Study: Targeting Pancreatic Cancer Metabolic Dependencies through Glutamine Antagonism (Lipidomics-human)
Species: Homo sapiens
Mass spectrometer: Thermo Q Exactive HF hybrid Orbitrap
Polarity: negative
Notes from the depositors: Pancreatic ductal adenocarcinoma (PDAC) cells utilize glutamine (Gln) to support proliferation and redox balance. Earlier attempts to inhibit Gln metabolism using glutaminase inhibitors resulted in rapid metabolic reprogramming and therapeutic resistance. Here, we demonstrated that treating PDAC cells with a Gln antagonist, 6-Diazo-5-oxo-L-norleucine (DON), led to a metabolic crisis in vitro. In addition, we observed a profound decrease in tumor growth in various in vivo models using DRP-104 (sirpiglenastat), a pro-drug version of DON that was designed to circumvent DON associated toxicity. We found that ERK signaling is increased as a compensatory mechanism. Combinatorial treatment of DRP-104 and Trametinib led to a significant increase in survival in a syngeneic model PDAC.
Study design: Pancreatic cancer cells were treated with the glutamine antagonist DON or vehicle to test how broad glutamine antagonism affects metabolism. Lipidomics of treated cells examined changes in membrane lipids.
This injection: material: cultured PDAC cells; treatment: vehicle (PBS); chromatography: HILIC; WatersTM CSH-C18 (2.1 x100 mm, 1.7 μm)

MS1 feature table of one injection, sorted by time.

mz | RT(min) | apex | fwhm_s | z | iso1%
216.012 | 11.64 | 2.2e4 | 21 | - | -
77.810 | 11.64 | 2.2e4 | 12 | - | -
96.992 | 11.64 | 1.9e4 | 16 | - | -
77.776 | 11.66 | 9.7e4 | 6 | - | -
321.086 | 11.66 | 7.0e4 | 21 | - | -
77.742 | 11.66 | 5.7e4 | 6 | - | -
121.488 | 11.66 | 4.7e4 | 15 | - | -
371.069 | 11.66 | 4.6e4 | 11 | - | -
304.060 | 11.66 | 4.4e4 | 39 | - | -
77.730 | 11.66 | 4.3e4 | 11 | - | -
191.019 | 11.66 | 4.0e4 | 21 | - | -
98.023 | 11.66 | 3.6e4 | 29 | - | -
121.540 | 11.66 | 3.4e4 | 20 | - | -
113.034 | 11.66 | 3.2e4 | 16 | - | -
96.984 | 11.66 | 2.7e4 | 27 | - | -
70.029 | 11.66 | 2.4e4 | 13 | - | -
877.126 | 11.66 | 2.3e4 | 7 | - | -
77.799 | 11.66 | 2.3e4 | 9 | - | -
77.758 | 11.66 | 2.1e4 | 15 | - | -
121.514 | 11.66 | 2.1e4 | 28 | - | -
121.535 | 11.66 | 1.9e4 | 20 | - | -
77.787 | 11.69 | 9.0e4 | 10 | - | -
77.741 | 11.69 | 8.8e4 | 11 | - | -
196.022 | 11.69 | 8.3e4 | 20 | - | -
88.054 | 11.69 | 4.0e4 | 11 | - | -
90.986 | 11.69 | 3.5e4 | 23 | - | -
77.764 | 11.69 | 3.2e4 | 28 | - | -
119.942 | 11.69 | 2.8e4 | 37 | - | -
121.418 | 11.69 | 2.2e4 | 20 | - | -
503.104 | 11.69 | 2.0e4 | 23 | - | -
77.753 | 11.71 | 1.0e5 | 9 | - | -
71.013 | 11.71 | 5.1e4 | 6 | - | -
229.997 | 11.71 | 4.4e4 | 6 | - | -
114.040 | 11.71 | 4.0e4 | 13 | - | -
77.782 | 11.71 | 3.1e4 | 17 | - | -
93.017 | 11.71 | 2.5e4 | 37 | - | -
118.932 | 11.71 | 2.3e4 | 38 | - | -
121.029 | 11.71 | 2.1e4 | 8 | - | -
93.478 | 11.71 | 2.0e4 | 8 | - | -
121.520 | 11.71 | 1.9e4 | 38 | - | -
98.923 | 11.71 | 1.8e4 | 12 | - | -
106.040 | 11.73 | 1.0e5 | 5 | - | -
121.508 | 11.73 | 9.4e4 | 19 | - | -
94.996 | 11.73 | 9.0e4 | 33 | - | -
77.743 | 11.73 | 6.8e4 | 11 | - | -
486.033 | 11.73 | 6.1e4 | 15 | - | -
96.976 | 11.73 | 4.7e4 | 9 | - | -
121.552 | 11.73 | 4.5e4 | 12 | - | -
93.033 | 11.73 | 4.4e4 | 21 | - | -
114.936 | 11.73 | 4.3e4 | 25 | - | -
114.937 | 11.73 | 2.9e4 | 14 | - | -
85.998 | 11.73 | 2.8e4 | 28 | - | -
121.521 | 11.73 | 2.6e4 | 24 | - | -
77.766 | 11.73 | 2.5e4 | 30 | - | -
351.093 | 11.73 | 2.3e4 | 8 | - | -
121.493 | 11.73 | 2.1e4 | 10 | - | -
343.090 | 11.75 | 8.2e4 | 16 | - | -
77.743 | 11.75 | 4.9e4 | 8 | - | -
77.731 | 11.75 | 2.9e4 | 15 | - | -
77.783 | 11.75 | 2.6e4 | 23 | - | -
183.062 | 11.75 | 2.5e4 | 12 | - | -
152.011 | 11.75 | 2.3e4 | 13 | - | -
168.042 | 11.75 | 2.2e4 | 10 | - | -
220.178 | 11.75 | 2.2e4 | 18 | - | -
77.754 | 11.77 | 9.7e4 | 8 | - | -
121.464 | 11.77 | 4.7e4 | 10 | - | -
122.984 | 11.77 | 4.5e4 | 8 | - | -
71.013 | 11.77 | 4.1e4 | 12 | - | -
114.055 | 11.77 | 4.0e4 | 26 | - | -
77.788 | 11.77 | 3.9e4 | 24 | - | -
77.790 | 11.77 | 2.6e4 | 23 | - | -
77.732 | 11.77 | 2.4e4 | 5 | - | -
91.005 | 11.77 | 2.2e4 | 39 | - | -
121.542 | 11.77 | 2.0e4 | 33 | - | -
227.201 | 11.77 | 1.9e4 | 14 | - | -
94.963 | 11.79 | 9.1e4 | 14 | - | -
272.053 | 11.79 | 8.8e4 | 17 | - | -
160.060 | 11.79 | 6.5e4 | 10 | - | -
95.960 | 11.79 | 4.1e4 | 15 | - | -
77.742 | 11.79 | 4.0e4 | 7 | - | -
259.018 | 11.79 | 2.1e4 | 7 | - | -
112.050 | 11.84 | 3.7e4 | 10 | - | -
157.122 | 11.84 | 2.9e4 | 12 | - | -
181.014 | 11.84 | 2.6e4 | 12 | - | -
301.064 | 11.84 | 2.2e4 | 13 | - | -
174.012 | 11.84 | 2.0e4 | 9 | - | -
164.938 | 11.84 | 1.8e4 | 15 | - | -
267.071 | 11.86 | 8.6e4 | 18 | - | -
121.486 | 11.86 | 6.0e4 | 6 | - | -
187.987 | 11.86 | 3.8e4 | 12 | - | -
112.984 | 11.86 | 3.3e4 | 24 | - | -
77.755 | 11.86 | 2.8e4 | 33 | - | -
468.127 | 11.86 | 2.2e4 | 13 | - | -
350.039 | 11.86 | 2.1e4 | 23 | - | -
154.011 | 11.88 | 5.3e4 | 10 | - | -
121.464 | 11.88 | 3.0e4 | 9 | - | -
121.532 | 11.88 | 2.8e4 | 5 | - | -
292.059 | 11.88 | 2.6e4 | 10 | - | -
366.004 | 11.88 | 2.2e4 | 89 | - | -
185.054 | 11.88 | 2.1e4 | 31 | - | -
